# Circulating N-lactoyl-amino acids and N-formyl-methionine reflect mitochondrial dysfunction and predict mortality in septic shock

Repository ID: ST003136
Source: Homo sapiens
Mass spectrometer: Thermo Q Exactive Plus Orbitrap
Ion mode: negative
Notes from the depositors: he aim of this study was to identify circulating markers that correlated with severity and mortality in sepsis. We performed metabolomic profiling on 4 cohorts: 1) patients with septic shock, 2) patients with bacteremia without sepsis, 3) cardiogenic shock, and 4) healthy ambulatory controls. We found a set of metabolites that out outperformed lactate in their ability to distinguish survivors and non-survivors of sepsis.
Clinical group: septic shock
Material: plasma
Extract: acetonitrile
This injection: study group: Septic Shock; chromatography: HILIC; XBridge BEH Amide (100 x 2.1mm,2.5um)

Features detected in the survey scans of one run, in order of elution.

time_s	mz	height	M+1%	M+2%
231	509.276	4.1e5	25	-
231	158.021	3.9e5	-	-
231	98.967	3.8e5	-	-
231	169.834	3.8e5	-	-
231	115.015	3.8e5	-	-
231	267.124	3.5e5	-	-
231	482.230	3.4e5	-	-
231	231.028	3.4e5	-	-
231	167.837	3.3e5	-	-
231	193.035	3.2e5	-	-
231	171.832	2.2e5	-	-
231	267.074	1.9e5	-	-
231	222.968	1.8e5	-	-
231	284.775	1.8e5	-	-
231	371.105	1.5e5	-	-
231	159.845	1.4e5	-	-
231	303.050	1.4e5	-	-
231	239.129	9.9e4	-	-
231	117.929	9.3e4	-	-
231	233.025	8.2e4	-	-
231	294.994	8.1e4	-	-
231	238.913	8.0e4	-	-
231	278.975	7.8e4	-	-
231	237.003	6.7e4	-	-
231	170.829	6.6e4	-	-
231	300.068	6.1e4	-	-
231	288.769	5.9e4	-	-
231	114.031	5.3e4	-	-
231	161.009	5.3e4	-	-
231	113.036	5.2e4	-	-
231	163.840	5.0e4	-	-
231	471.260	4.9e4	-	-
232	157.027	8.5e5	-	-
232	150.887	7.6e5	-	-
232	152.884	7.4e5	-	-
232	269.067	7.3e5	-	-
232	268.801	7.0e5	-	-
232	165.031	6.9e5	-	-
232	308.078	5.6e5	-	-
232	177.023	4.8e5	-	-
232	225.113	4.7e5	-	-
232	270.798	4.5e5	-	-
232	210.842	4.4e5	-	-
232	266.804	3.9e5	-	-
232	208.845	3.7e5	-	-
232	627.375	3.3e5	-	-
232	343.067	3.1e5	14	-
232	159.024	2.9e5	-	-
232	147.047	2.7e5	-	-
232	212.840	2.6e5	-	-
232	307.119	2.5e5	-	-
232	249.061	2.4e5	-	-
232	154.881	2.4e5	-	-
232	219.037	2.1e5	-	-
232	379.044	2.0e5	-	-
232	235.069	2.0e5	-	-
232	255.160	1.9e5	-	-
232	130.957	1.9e5	-	-
232	269.051	1.9e5	-	-
232	326.760	1.8e5	-	-
232	272.795	1.5e5	-	-
232	162.023	1.5e5	-	-
232	328.757	1.5e5	-	-
232	135.984	1.4e5	-	-
232	229.048	1.4e5	-	-
232	286.772	1.3e5	-	-
232	226.816	1.3e5	-	-
232	172.019	1.2e5	-	-
232	363.049	1.2e5	-	-
232	282.778	1.1e5	-	-
232	327.072	1.1e5	-	-
232	186.077	1.1e5	-	-
232	121.041	1.1e5	-	-
232	153.869	1.0e5	-	-
232	324.763	9.9e4	-	-
232	146.051	9.7e4	-	-
232	261.001	9.6e4	-	-
232	256.927	9.5e4	-	-
232	384.718	8.8e4	-	-
232	275.036	8.7e4	-	-
232	168.858	8.0e4	-	-
232	277.110	7.7e4	-	-
232	330.754	7.7e4	-	-
232	476.183	7.7e4	-	-
232	224.819	7.6e4	-	-
232	342.734	7.5e4	-	-
232	386.716	7.2e4	-	-
232	173.057	6.4e4	-	-
232	271.041	5.3e4	-	-
232	371.137	5.1e4	-	-
232	214.837	4.9e4	-	-
234	561.247	6.5e5	-	-
234	241.145	2.2e5	-	-
234	173.004	2.1e5	-	-
234	294.113	2.1e5	-	-
234	229.145	2.1e5	-	-
234	563.244	2.0e5	-	-
234	300.182	1.8e5	-	-
234	227.129	1.5e5	-	-
234	480.214	1.3e5	-	-
234	333.652	1.0e5	-	-
234	329.153	7.4e4	-	-
234	191.073	7.1e4	-	-
234	344.731	7.1e4	-	-
234	268.054	5.7e4	-	-
235	87.045	7.7e5	-	-
235	189.041	2.2e5	-	-
235	261.088	1.4e5	-	-
235	583.230	1.4e5	-	-
235	611.344	1.3e5	-	-
235	226.060	1.3e5	-	-
235	258.098	1.0e5	-	-
235	233.103	9.2e4	-	-
235	236.971	5.7e4	-	-
235	135.971	4.4e4	-	-
235	265.075	3.6e4	-	-
236	325.081	3.1e5	13	28
236	195.811	2.5e5	-	-
236	91.030	2.5e5	-	-
236	199.805	1.6e5	-	-
236	171.041	9.3e4	-	-
236	184.062	8.0e4	-	-
236	170.057	5.7e4	-	-
236	130.023	4.6e4	-	-
237	99.046	6.0e5	-	-
237	160.062	3.7e5	-	-
237	197.808	3.7e5	-	-
237	566.334	1.7e5	-	-
237	211.047	1.4e5	-	-
237	236.057	1.4e5	-	-
237	279.099	1.2e5	-	-
237	136.077	8.9e4	-	-
237	125.900	7.7e4	-	-
237	321.146	7.3e4	-	-
237	106.041	6.4e4	-	-
237	83.050	4.1e4	-	-
237	141.011	3.5e4	-	-
237	120.057	3.3e4	-	-
239	232.976	5.1e5	-	-
239	131.071	2.9e5	-	-
239	124.002	2.6e5	-	-
239	228.028	8.0e4	-	-
239	140.913	4.9e4	-	-
239	134.918	4.1e4	-	-
239	236.953	3.9e4	-	-
239	316.890	3.9e4	-	-
239	257.044	3.4e4	-	-
239	214.884	3.4e4	-	-
240	119.947	2.3e5	-	-
240	323.162	1.6e5	-	-
240	255.822	9.8e4	-	-
240	257.819	9.1e4	-	-
240	127.001	8.6e4	-	-
240	74.962	7.7e4	-	-
240	252.979	6.4e4	-	-
240	132.921	6.2e4	-	-
240	172.958	4.5e4	-	-
240	359.138	4.0e4	-	-
241	261.008	3.0e5	-	-
241	209.013	3.0e5	-	-
241	118.970	6.5e4	-	-
241	378.242	6.1e4	-	-
241	181.009	5.3e4	-	-
241	116.934	5.3e4	-	-
241	222.937	3.6e4	-	-
242	243.018	7.2e5	-	-
242	273.108	7.2e5	23	-
242	155.010	7.1e5	12	-
242	111.020	6.4e5	-	-
242	227.104	4.6e5	-	-
242	378.955	7.4e4	-	-
242	547.222	5.3e4	-	-
242	171.066	4.1e4	-	-
242	143.021	4.1e4	-	-
244	121.030	4.7e5	-	-
244	443.156	4.4e5	-	-
244	285.086	3.8e5	-	-
244	116.050	2.5e5	-	-
244	308.078	2.2e5	-	-
244	487.113	2.0e5	-	-
244	239.060	2.0e5	-	-
244	597.209	1.8e5	-	-
244	220.065	1.1e5	-	-
244	283.023	5.7e4	-	-
245	302.110	8.4e5	-	-
245	541.266	8.1e5	-	-
245	349.017	7.0e5	-	-
245	328.660	4.3e5	-	-
245	319.000	3.3e5	-	-
245	283.119	2.9e5	-	-
245	270.975	2.1e5	-	-
245	283.030	1.8e5	-	-
245	451.137	1.8e5	-	-
245	158.003	1.3e5	-	-
245	146.966	9.6e4	-	-
246	221.012	9.2e5	-	-
246	277.074	7.6e5	-	-
246	280.083	7.1e5	-	-
246	71.014	7.0e5	-	-
246	74.024	5.8e5	-	-
